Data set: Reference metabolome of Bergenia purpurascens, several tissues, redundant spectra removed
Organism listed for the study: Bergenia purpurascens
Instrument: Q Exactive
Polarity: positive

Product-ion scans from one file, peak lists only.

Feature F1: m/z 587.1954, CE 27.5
++++ over 50%: 587.1951. ++ 5 to 20%: 163.0393. + up to 5%: 89.0394 135.0446 145.0287 164.0431 171.0628 185.0427 201.0376 226.9871 333.1155 405.1378 425.1417 461.1639 477.1568.

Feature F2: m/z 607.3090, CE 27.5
++++ over 50%: 607.3087. + up to 5%: 81.0705 95.0856 153.0187 353.2256 497.2707 535.3417 547.3179.

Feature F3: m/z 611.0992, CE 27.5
++++ over 50%: 268.9827. + up to 5%: 381.0805.

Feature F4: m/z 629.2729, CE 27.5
++++ over 50%: 629.2731. + up to 5%: 67.0551 79.0552 81.0707 93.0704 531.4033.

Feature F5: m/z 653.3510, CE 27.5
++++ over 50%: 653.3506. + up to 5%: 81.0708 91.0549 93.0707 95.0865 107.0861 153.0185 399.2704 425.1860 543.3135.

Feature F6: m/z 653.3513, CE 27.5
++++ over 50%: 653.3509. + up to 5%: 81.0708 153.0187 399.2733 543.3155.

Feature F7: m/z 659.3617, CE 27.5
++++ over 50%: 659.3634. +++ 20 to 50%: 335.0952. + up to 5%: 67.0552 69.0708 79.0552 81.0344 81.0707 91.0551 95.0865 109.1019 119.0866 203.0523 275.0755 336.0997.

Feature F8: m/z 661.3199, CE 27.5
++++ over 50%: 661.3194. ++ 5 to 20%: 407.2400. + up to 5%: 67.0549 79.0549 81.0343 81.0706 86.0971 91.0551 93.0706 107.0861 125.0006 184.0736 255.1603 463.2682 465.2872 551.2817.

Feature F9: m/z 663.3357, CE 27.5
++++ over 50%: 663.3352. + up to 5%: 409.2552 553.2990.

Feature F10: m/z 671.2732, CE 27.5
++++ over 50%: 347.1311. + up to 5%: 348.1340.

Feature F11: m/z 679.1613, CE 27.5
++++ over 50%: 387.0454. ++ 5 to 20%: 136.9402 206.9821. + up to 5%: 148.9402 166.9508 388.0485.

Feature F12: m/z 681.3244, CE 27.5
++++ over 50%: 681.3243. + up to 5%: 269.1063 287.1163 469.1847 487.1861.

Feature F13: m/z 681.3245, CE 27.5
++++ over 50%: 681.3244. + up to 5%: 269.1063 295.1210 469.1863 487.1857.

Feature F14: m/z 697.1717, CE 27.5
++++ over 50%: 387.0450. ++ 5 to 20%: 136.9402 206.9820. + up to 5%: 148.9405 166.9508 697.1625.

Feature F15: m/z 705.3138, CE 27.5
++++ over 50%: 172.0395 204.0658 226.1076. +++ 20 to 50%: 357.1447. ++ 5 to 20%: 144.0445 152.0710 165.0790 166.0864 317.1498 508.2086 520.2090. + up to 5%: 108.0814 116.0499 122.0604 124.0762 136.0757 138.0914 162.0553 184.0975 190.0497 205.0683 211.0843 325.1191 339.1349 349.1757 367.1307 548.1994 552.2348.

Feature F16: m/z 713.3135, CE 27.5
++++ over 50%: 713.3145. + up to 5%: 67.0551 71.0500 79.0551 81.0343 91.0547 95.0864 267.0903 285.1007 448.2825 485.1709.

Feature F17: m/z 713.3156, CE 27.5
++++ over 50%: 641.2939 713.3111. +++ 20 to 50%: 612.2911. ++ 5 to 20%: 642.2969. + up to 5%: 401.1570 429.1526 441.1876 479.2392 500.1990 501.1701 557.2350 583.2856 584.2909 644.2733.

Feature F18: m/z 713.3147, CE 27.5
++++ over 50%: 641.2933 713.3134. +++ 20 to 50%: 612.2901. ++ 5 to 20%: 557.2355. + up to 5%: 81.0704 401.1558 500.2000 501.1721 569.2721 583.2847 642.2909 644.2755.

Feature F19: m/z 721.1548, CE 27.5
++++ over 50%: 429.0378 489.0591. +++ 20 to 50%: 98.9758 214.9538 229.0382 232.9644 256.9646 312.0962 316.9853 501.0575. ++ 5 to 20%: 56.9656 85.0291 116.9862 158.9962 163.0388 172.9408 175.0442 196.9429 211.0279 219.0176 226.9541 237.0281 244.9648 250.9755 268.9643 274.9749 286.9748 298.9740 308.9954 327.0057 331.0688 334.9964 349.0835 447.0494 519.0711 721.1516.

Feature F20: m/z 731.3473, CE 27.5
++++ over 50%: 641.3143. +++ 20 to 50%: 731.3477. ++ 5 to 20%: 67.0563 85.0306 413.1783 469.2051 642.3173. + up to 5%: 61.0304 69.0356 73.0306 81.0356 81.0720 91.0413 91.0564 97.0307 109.1035 193.1256 243.0880.

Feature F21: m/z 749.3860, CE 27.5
++++ over 50%: 749.3876. + up to 5%: 55.0549 61.0294 67.0551 73.0291 79.0548 81.0706 85.0290 93.0703 95.0860 105.0706 107.0861 109.1018 121.1015 123.0825 455.1601 520.2399 558.6511.

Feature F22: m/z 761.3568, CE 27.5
++++ over 50%: 657.3086. +++ 20 to 50%: 301.0891 761.3654. ++ 5 to 20%: 185.0421 373.1101 385.1834 413.1775 429.1731 485.1981 658.3130. + up to 5%: 61.0285 67.0542 85.0281 91.0385 97.0278 109.1016 181.0475 195.0990 199.0582 201.0369 221.1143 243.0838 293.1352 315.1054 339.1408 377.2292 383.1692 443.1879 457.2044 499.2155 513.2341 527.2467 555.2778.

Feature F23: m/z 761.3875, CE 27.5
++++ over 50%: 761.3875. + up to 5%: 55.0552 67.0552 69.0707 79.0549 81.0706 83.0862 91.0551 93.0706 95.0862 105.0707 107.0863 109.1019 119.0861 131.0862 184.0740 265.0853 285.1715 335.2592 336.2629 463.3076 535.2692 545.3882 546.3876.

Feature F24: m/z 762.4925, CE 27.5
++++ over 50%: 184.0733. +++ 20 to 50%: 86.0970. ++ 5 to 20%: 60.0816 81.0706 125.0000 712.4542. + up to 5%: 67.0550 69.0707 71.0737 79.0549 81.0342 93.0705 95.0861 98.9846 104.1074 267.1591 335.2576.

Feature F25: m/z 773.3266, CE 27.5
++++ over 50%: 267.0906 285.1012 485.1699. ++ 5 to 20%: 56.9657 98.9759 112.9912 131.0019 149.0125 185.0486 249.0791 281.1055 290.1062 293.0544 309.1006 323.1171 467.1588 677.2870. + up to 5%: 116.9862 143.0015 158.9968 171.0331 173.0125 177.0070 199.0276 203.0594 211.0645 223.0648 251.0959 263.0954 269.1071 275.0442 308.1174 327.1116 459.2059 486.1701 503.1789.

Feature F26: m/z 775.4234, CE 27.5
++++ over 50%: 689.3501. +++ 20 to 50%: 465.2095 775.4211. ++ 5 to 20%: 67.0529 67.0570 79.0525 79.0577 81.0681 91.0522 93.0677 299.1487 335.2580 690.3531 757.4117. + up to 5%: 55.0563 57.0357 61.0308 81.0735 85.0266 91.0586 93.0744 95.0833 97.0262 105.0674 107.0830 109.0987 119.0827 147.1133 171.1133 229.1395 243.0842 247.1301 300.1516 336.2614 560.3657 677.3483.

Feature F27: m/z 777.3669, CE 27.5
++++ over 50%: 777.3674. ++ 5 to 20%: 267.0905. + up to 5%: 56.9657 70.0661 85.0288 97.0293 112.9920 133.0490 249.0804 285.1011 293.0555 309.1018 413.1851 485.1697 677.2839 699.3544.

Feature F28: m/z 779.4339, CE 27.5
++++ over 50%: 779.4338. + up to 5%: 86.0972 125.0004 184.0735.

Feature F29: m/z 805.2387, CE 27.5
++++ over 50%: 513.1223. +++ 20 to 50%: 351.0691. + up to 5%: 85.0293 98.9760 131.0707 153.0188 163.0396 229.0396 277.0351 514.1255.

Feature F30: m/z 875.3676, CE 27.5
++++ over 50%: 875.3683. + up to 5%: 61.0294 67.0551 69.0344 81.0344 81.0707 85.0292 91.0553 98.9761 107.0497 109.1020 131.0027 149.0130 174.9104 249.0810 267.0901 269.1076 285.1006 293.0573 328.9097 377.4425 448.2798 455.1064 497.3025 543.2872 647.2257 861.9377.
